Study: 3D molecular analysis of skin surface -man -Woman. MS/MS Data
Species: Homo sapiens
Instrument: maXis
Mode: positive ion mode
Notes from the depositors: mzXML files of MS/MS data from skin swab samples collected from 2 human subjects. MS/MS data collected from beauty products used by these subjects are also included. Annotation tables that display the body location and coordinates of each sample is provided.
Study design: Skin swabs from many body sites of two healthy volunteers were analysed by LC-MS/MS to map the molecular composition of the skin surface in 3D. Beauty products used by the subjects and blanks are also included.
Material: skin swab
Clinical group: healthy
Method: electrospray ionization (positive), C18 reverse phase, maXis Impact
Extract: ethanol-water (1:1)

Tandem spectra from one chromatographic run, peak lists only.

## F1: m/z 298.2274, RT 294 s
257.250:100
233.056:23
211.071:21
283.161:21
251.242:18
94.071:16
280.265:16
127.074:15
235.135:14
235.944:14
256.273:14
258.255:14
261.147:14
282.241:11
281.265:10
229.000:10
257.146:9
280.325:5

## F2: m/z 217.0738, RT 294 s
131.003:100
133.143:85
192.016:80
192.996:79
114.135:72
130.005:69
177.032:66
199.095:61
131.033:56
109.105:48

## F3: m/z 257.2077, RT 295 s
157.110:100
211.844:53
179.000:51
205.049:46
187.005:45
147.105:44
99.984:8

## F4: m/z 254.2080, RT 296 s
180.951:100
220.205:94
146.101:92
139.122:90
110.998:80
131.005:78
111.118:74
79.976:73
183.924:71
191.035:69
194.994:63
197.114:31

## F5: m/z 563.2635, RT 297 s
561.335:100
275.145:71
93.095:70
275.168:70
471.251:70
389.303:68
477.296:68
209.078:67
561.246:65
159.119:64
291.193:64
340.142:64
451.242:64
561.388:64
449.232:62
478.009:62
277.103:60
472.167:56
319.192:54
543.331:52
560.327:52
377.211:49

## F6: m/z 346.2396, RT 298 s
227.200:100
319.146:65
169.049:64
321.336:59
251.160:53
308.130:53
288.003:51
115.079:48
265.195:47
285.100:40
252.780:36
283.995:36
307.261:36
249.001:33
306.898:30
225.176:26
319.285:17
142.874:7

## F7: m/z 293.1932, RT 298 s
160.134:100
201.912:21
273.221:19
267.195:18
147.129:17
223.888:17
245.048:16
242.017:15
161.136:15
164.123:15
291.197:15
212.006:14
201.164:13
275.191:13
278.210:13
197.137:12
178.024:11
258.862:11
283.871:9
276.801:8
133.840:7
161.068:7

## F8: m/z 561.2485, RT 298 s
558.407:100
135.012:88
383.112:80
267.156:75
559.304:72
144.080:71
317.080:69
445.444:69
254.142:66
251.116:65
463.310:65
559.259:65
394.685:63
543.377:63
459.198:62
471.091:62
542.208:62
164.919:60
261.137:60
500.033:60
229.982:58
395.709:58

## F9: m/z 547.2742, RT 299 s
311.103:100
543.901:100
496.670:95
177.114:88
545.034:88
413.141:84
227.142:79
291.197:78
510.006:78
365.755:76
508.999:76
231.067:74
510.365:74
331.848:71
269.069:69
488.047:69
526.984:69
544.259:69
311.275:67
452.248:67
448.865:66
472.863:66

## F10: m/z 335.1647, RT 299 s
333.207:100
237.141:82
115.062:77
316.282:77
286.075:75
315.202:74
298.159:71
82.996:66
269.249:66
318.219:64
251.905:62
155.116:59
256.257:59
298.275:59
317.173:54
273.017:49
331.054:48
333.143:44
298.688:28

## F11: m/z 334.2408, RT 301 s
316.282:100
228.157:86
298.276:67
110.977:62
260.145:62
272.997:62
273.020:62
308.679:62
299.284:57
196.236:54
101.061:50
131.005:49
319.178:49
228.061:46
289.184:44
317.311:42
179.981:40
173.930:36
249.913:33
317.733:24
191.828:18

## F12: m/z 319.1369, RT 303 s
316.334:100
182.037:98
236.101:93
275.178:79
280.066:70
187.133:57
272.915:55
158.838:54
311.886:43
317.099:39
248.092:30
302.951:18

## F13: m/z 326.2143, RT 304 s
285.281:100
286.279:66
324.256:53
157.135:51
228.266:50
135.121:45
309.207:42
267.265:40
107.092:39
253.034:38
243.241:37
226.235:34
324.197:34
289.180:32
123.894:30
287.076:30
256.177:29
281.149:28
279.107:26
279.204:25
256.199:12
288.947:12

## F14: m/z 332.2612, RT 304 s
294.280:100
107.088:78
223.011:64
280.165:62
233.120:61
287.201:59
222.871:54
135.005:53
257.044:53
270.269:53
265.077:51
156.948:50
264.276:47
128.068:46
197.115:45
269.171:45
316.295:45
88.983:43
118.871:43
235.960:43
295.194:39
111.086:37

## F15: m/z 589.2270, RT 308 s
401.214:100
402.225:93
213.113:77
553.299:69
227.132:65
571.307:65
168.953:54
383.208:42
463.289:40
109.067:40
130.107:40
397.218:40
554.293:40
415.237:38
153.096:34
351.212:32
526.504:32
544.333:32
87.041:31
125.098:31
157.088:31
414.878:30

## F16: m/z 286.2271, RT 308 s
268.264:100
269.264:55
135.054:54
196.978:48
247.233:47
257.727:45
225.155:44
284.297:41
100.081:39
246.983:35
207.054:32
171.042:29
222.921:29
125.101:28
268.700:13

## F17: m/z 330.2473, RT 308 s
294.280:100
264.275:78
229.105:43
311.204:42
212.212:41
265.270:38
289.129:38
294.309:34
312.290:34
325.107:34
211.207:34
106.976:32
313.297:31
295.276:28
221.228:27
287.285:27
296.282:27
222.909:27
137.057:25
273.988:24
245.088:23
228.223:23

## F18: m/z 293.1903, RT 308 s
160.135:100
231.082:30
166.087:29
227.031:29
98.010:23
106.935:23
223.100:23
273.231:21
161.113:20
161.144:20
274.218:18
291.177:18
142.133:18
179.106:18
109.959:17
206.216:15
185.986:15
277.219:15
283.114:15
202.226:11
110.885:11
219.173:7

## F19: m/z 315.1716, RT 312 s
193.940:100
272.100:88
268.808:83
217.151:81
279.237:81
149.062:79
276.169:76
313.241:76
230.094:74
168.036:71
313.163:71
232.057:67
91.025:66
196.972:66
313.197:66
297.249:62
95.085:57
280.265:57
263.235:55
116.957:52
277.099:50
295.184:36

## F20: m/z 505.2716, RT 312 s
503.322:100
363.111:93
324.218:85
502.823:82
135.001:78
253.198:76
486.110:73
444.286:72
502.315:69
503.277:69
204.104:67
416.684:66
295.132:64
453.295:64
319.196:63
467.324:63
422.849:61
319.139:60
122.097:58
423.209:58
489.138:58
503.524:57

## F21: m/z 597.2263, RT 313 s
143.112:100
448.844:100
206.891:98
259.164:98
594.356:88
555.679:86
488.030:84
298.950:82
297.173:81
411.182:77
419.977:77
359.231:72
413.214:72
507.771:70
360.186:67
471.195:67
583.354:67
125.095:65
137.001:65
497.742:65
513.215:65
595.337:65

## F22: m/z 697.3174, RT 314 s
409.179:100
265.115:76
114.953:75
247.130:75
323.982:73
693.335:68
273.070:64
308.256:64
615.292:64
521.867:61
225.084:57
369.204:57
537.248:56
265.141:55
453.125:52
510.271:48
606.153:48
336.990:47
413.263:47
427.263:47
493.310:45
303.907:44

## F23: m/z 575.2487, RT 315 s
387.235:100
558.332:64
227.130:53
415.235:49
245.140:37
397.227:37
557.333:35
473.955:32
153.095:30
539.331:29
190.123:28
397.338:28
540.332:27
386.270:26
370.237:25
573.287:25
133.107:24
179.114:24
237.114:24
277.053:24
369.251:24
519.038:24

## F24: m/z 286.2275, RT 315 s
268.262:100
269.273:38
250.254:24
267.322:21
135.121:20
225.111:19
239.125:19
125.097:18
165.093:18
109.105:16
238.258:16
261.965:16
151.019:14
163.143:14
196.116:14
221.130:13
144.106:11
121.103:8
168.974:7

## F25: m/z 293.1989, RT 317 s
160.135:100
273.217:37
205.143:22
277.189:21
161.136:20
135.084:20
214.144:19
140.112:18
150.108:17
190.131:17
291.190:17
139.115:16
245.070:16
199.839:15
180.221:15
263.297:14
264.150:13
267.876:13
161.108:11
266.191:11
263.907:9
235.037:8

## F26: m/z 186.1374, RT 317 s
145.107:100
170.153:79
161.971:75
122.003:73
182.152:69
128.108:67
123.976:58
143.996:56
129.989:33

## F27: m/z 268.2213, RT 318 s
178.056:100
236.088:74
118.001:71
178.872:71
213.870:71
219.093:71
209.187:65
161.066:64
186.995:64
215.056:62
245.088:62
177.056:61
178.077:59
253.217:59
222.076:58
168.997:53
210.990:48
175.986:45
95.085:26
252.294:11

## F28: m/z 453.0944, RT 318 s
406.695:100
238.962:98
433.306:94
282.198:92
157.107:90
266.185:86
291.190:86
413.036:84
374.072:82
450.300:80
426.071:78
409.255:75
451.283:75
102.064:73
319.129:71
450.199:67
301.038:63
342.234:63
353.903:61
449.507:61
451.217:61
293.204:51

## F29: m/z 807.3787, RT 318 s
393.313:100
227.160:38
126.057:35
805.518:35
243.142:34
317.123:33
336.322:33
303.128:33
440.072:33
393.015:32
641.322:32
287.089:31
323.108:31
394.326:29
151.112:28
328.915:27
335.301:27
376.848:27
184.889:26
310.942:25
360.152:25
524.274:25

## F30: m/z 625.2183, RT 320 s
481.480:100
129.077:83
212.078:73
341.308:72
165.081:65
623.305:65
211.084:63
342.043:63
348.176:63
214.001:62
222.194:62
437.151:62
437.191:62
162.070:61
377.904:61
435.235:61
193.071:58
310.247:58
602.255:56
552.896:55
158.104:54
608.267:54

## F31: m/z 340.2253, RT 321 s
91.042:100
264.072:98
298.283:97
338.259:80
155.113:74
303.159:74
183.096:72
123.973:69
245.163:66
133.068:62
158.012:62
293.139:62
338.325:62
125.104:54
280.259:52
309.165:52
292.877:51
138.906:49
325.262:46
225.060:41
298.953:23

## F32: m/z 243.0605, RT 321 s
203.939:100
203.025:82
138.943:77
171.032:77
185.103:76
177.032:71
132.990:68
170.088:65
139.072:58
176.030:58
241.173:55
137.003:52
214.120:24

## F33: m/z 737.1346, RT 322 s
735.434:100
327.188:98
562.350:98
599.328:97
732.938:90
335.221:86
423.106:86
675.991:86
160.082:79
594.393:79
653.672:77
340.227:75
510.114:75
137.061:72
405.091:72
734.404:72
469.288:70
715.422:70
206.934:67
437.234:67
466.920:67
603.104:67

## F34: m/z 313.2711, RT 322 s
311.169:100
113.100:63
159.044:60
165.167:57
255.127:56
288.112:55
268.267:54
279.230:54
293.214:47
149.101:45
260.296:45
271.012:44
268.228:43
209.882:42
267.046:42
283.808:41
254.260:38
269.272:34
209.023:33
265.215:29
295.201:23
97.125:17

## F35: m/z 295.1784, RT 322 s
160.136:100
293.240:53
257.255:51
142.121:31
168.886:27
171.112:27
212.902:26
293.156:25
107.094:24
187.013:23
230.988:22
163.077:21
121.108:19
279.194:19
161.141:14
293.204:7

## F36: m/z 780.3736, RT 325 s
437.196:100
395.172:23
738.364:22
438.208:21
309.988:20
279.157:20
766.458:20
393.244:19
380.252:18
155.091:17
321.180:17
333.191:17
541.302:17
397.220:16
362.312:16
429.071:16
135.974:16
190.176:15
633.284:15
777.407:15
367.308:15
433.228:15

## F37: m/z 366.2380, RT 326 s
320.685:100
92.986:86
326.239:85
327.171:85
364.246:85
309.316:83
331.099:81
195.097:80
106.091:75
185.859:69
138.101:66
283.792:63
321.112:59
304.977:56
306.104:54
308.994:53
193.126:49
113.026:47
298.067:46
281.149:42

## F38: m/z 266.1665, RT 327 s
187.008:100
210.116:95
264.205:88
144.999:75
231.137:61
207.918:58
234.145:47
210.889:37

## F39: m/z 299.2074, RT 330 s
282.280:100
283.280:27
239.239:19
92.126:12
281.697:10
257.249:10
111.120:9
153.128:9
252.273:9
237.111:9
279.219:8
282.215:8
240.091:8
107.084:8
240.247:8
253.275:8
243.009:8
282.335:8
143.091:8
260.078:7
275.268:7
143.115:7

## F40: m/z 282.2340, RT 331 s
97.106:100
252.272:84
156.044:48
98.063:47
161.979:46
196.041:45
174.035:44
237.188:44
245.226:41
160.894:38
219.946:36
222.981:33
278.852:21
178.022:18

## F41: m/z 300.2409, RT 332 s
282.280:100
283.285:28
264.265:18
257.244:17
285.184:14
167.104:13
224.821:12
201.839:12
252.272:11
253.275:10
252.013:9
280.259:9
245.139:8

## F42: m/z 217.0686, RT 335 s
199.207:100
145.124:87
187.117:85
215.188:84
215.086:79
169.054:69
186.049:41

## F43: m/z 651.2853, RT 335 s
337.105:100
595.316:55
351.175:50
288.301:41
393.216:38
291.191:34
327.992:31
491.289:31
233.199:31
433.211:31
463.281:31
609.323:31
446.891:30
468.939:29
515.269:29
562.115:29
562.889:29
649.343:29
464.281:27
631.238:27
649.416:27
338.104:26

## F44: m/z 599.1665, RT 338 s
595.331:100
311.212:77
247.932:72
513.049:67
305.238:61
231.086:60
312.136:60
524.353:60
283.021:59
188.118:57
455.994:56
288.923:52
516.214:52
557.290:52
596.341:52
331.222:51
477.667:49
585.346:49
284.865:48
581.328:48
313.125:45
509.162:45

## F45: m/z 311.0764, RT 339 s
142.941:100
283.034:91
137.036:88
223.008:68
193.995:62
159.122:59
294.255:58
143.034:52
309.148:42
251.154:33
282.138:9

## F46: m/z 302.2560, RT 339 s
284.297:100
285.297:66
266.283:48
289.157:35
123.124:33
228.046:31
150.966:24
221.101:24
267.291:23
300.690:23
287.079:22

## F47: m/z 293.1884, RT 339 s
160.136:100
142.128:14
225.108:14
99.110:14
262.049:13
159.848:11
161.139:10
278.068:10
235.197:9
283.108:9
160.081:9
273.214:9
274.219:9
162.146:9
291.187:9
291.102:8
230.206:4

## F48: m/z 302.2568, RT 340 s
284.294:100
285.296:56
110.036:27
240.281:24
265.248:24
266.033:21
95.093:21
220.903:21
266.286:20
113.048:20
98.978:19
254.283:17
267.287:15
298.128:14
235.954:14
249.253:10
290.064:10
285.857:9
207.049:8
277.322:8
112.118:6

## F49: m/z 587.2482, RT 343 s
400.236:100
569.343:81
125.115:76
135.033:58
227.123:58
415.247:58
399.242:56
257.153:55
585.345:55
551.306:53
542.223:51
124.058:49
481.829:49
204.984:48
394.749:48
567.345:48
117.919:47
159.089:47
173.081:47
446.176:47
498.989:47
529.148:47

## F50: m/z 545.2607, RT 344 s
496.848:100
510.969:87
387.092:84
158.114:81
418.669:73
272.101:69
462.069:69
507.511:69
287.201:64
461.043:61
479.743:57
153.088:55
472.423:55
545.253:55
283.168:54
534.719:54
227.131:52
358.266:52
444.282:51
343.133:49
280.226:48
485.277:42

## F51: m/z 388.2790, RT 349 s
269.253:100
356.656:60
191.033:52
279.161:48
213.149:45
194.115:42
303.221:42
305.176:42
227.104:41
270.269:40
313.076:32
299.942:31
180.230:30
281.053:30
246.102:26
305.113:24
316.366:23
349.068:23
373.303:22
345.848:20
386.314:15
381.316:6

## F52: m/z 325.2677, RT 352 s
243.217:100
267.271:95
187.171:84
231.982:79
267.163:73
263.100:71
196.185:69
281.296:68
265.248:66
296.296:66
124.100:58
236.863:56
285.277:56
282.198:48
211.115:47
267.069:47
283.185:45
306.693:31
303.831:24
167.954:10

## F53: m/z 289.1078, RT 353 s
233.091:100
203.031:52
251.996:52
229.117:48
177.029:47
193.115:46
195.039:46
174.997:45
199.010:41
107.092:39
273.225:39
287.069:39
140.105:38
234.126:36
161.055:31
285.110:26
164.858:22
247.142:18

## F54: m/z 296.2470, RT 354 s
257.248:100
256.174:83
285.083:82
141.096:78
152.063:71
133.013:69
257.274:69
294.248:68
161.146:65
160.170:60
127.117:55
231.052:55
251.034:55
275.244:54
281.049:49
294.213:46
264.998:43
151.112:32

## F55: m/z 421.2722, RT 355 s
341.201:100
223.240:97
295.718:95
249.969:84
283.047:79
419.272:77
99.083:73
291.133:71
413.789:71
111.084:68
263.869:68
189.118:66
306.891:66
98.991:63
383.421:63
144.063:60
296.306:58
419.312:55
419.235:52
414.024:50
361.199:47
335.356:37

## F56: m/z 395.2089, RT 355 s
296.296:100
393.319:26
339.182:24
177.197:23
188.877:22
395.214:21
353.308:20
175.851:19
229.741:19
224.171:19
271.231:18
392.021:18
393.110:18
311.170:17
240.997:17
157.892:16
328.987:16
168.997:15
249.221:15
393.208:15
358.681:14
350.195:14

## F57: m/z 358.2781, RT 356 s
311.135:100
264.111:88
297.881:79
269.247:72
342.308:72
353.940:66
271.159:62
296.294:60
341.300:60
306.271:57
270.255:53
358.273:51
244.979:50
338.329:47
107.086:46
243.139:44
261.096:44
299.077:44
295.184:40
341.263:40
252.885:35
351.104:28

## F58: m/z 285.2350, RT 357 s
154.183:100
114.960:98
215.021:88
144.114:83
274.169:75
265.144:73
143.112:72
237.055:67
219.226:66
251.848:66
154.985:64
245.148:64
236.807:59
248.229:59
225.018:56
98.978:55
171.136:55
283.278:48
225.182:42
259.109:41
252.196:33
283.158:17

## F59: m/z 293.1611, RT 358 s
160.135:100
185.777:24
163.079:23
291.146:20
283.761:19
161.142:19
107.077:18
142.119:17
273.231:17
151.076:16
273.211:16
210.880:15
167.964:14
102.096:13
232.072:13
167.155:13
166.135:13
291.197:12
274.220:11
279.227:11
286.099:10
286.853:9

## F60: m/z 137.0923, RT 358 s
135.089:100
121.094:78
92.130:76
99.037:73
120.085:73
106.071:65
99.104:62
135.003:51
122.003:29

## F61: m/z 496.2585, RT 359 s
357.142:100
375.775:74
477.271:72
267.183:70
278.147:70
240.993:63
351.141:58
493.305:57
166.064:54
493.266:53
480.816:51
378.341:49
414.141:48
124.999:47
300.004:46
436.997:46
396.209:44
478.331:44
314.948:43
447.134:43
183.059:40
385.250:40

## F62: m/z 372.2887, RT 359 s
370.326:100
349.759:78
274.130:71
281.246:68
303.734:68
358.130:68
248.113:64
370.030:63
189.170:61
305.085:61
265.021:60
336.304:60
298.128:58
328.197:58
329.193:56
253.214:54
347.044:51
336.329:47
268.260:46
102.044:44
131.097:44
278.217:33

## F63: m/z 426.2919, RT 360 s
135.943:100
365.215:98
307.259:80
387.146:76
408.129:75
424.344:75
155.113:65
351.071:65
363.217:65
421.111:65
357.190:64
339.163:60
365.188:60
392.845:60
357.148:58
359.027:58
383.136:58
410.158:58
408.422:55
411.174:55
403.267:45
417.237:42
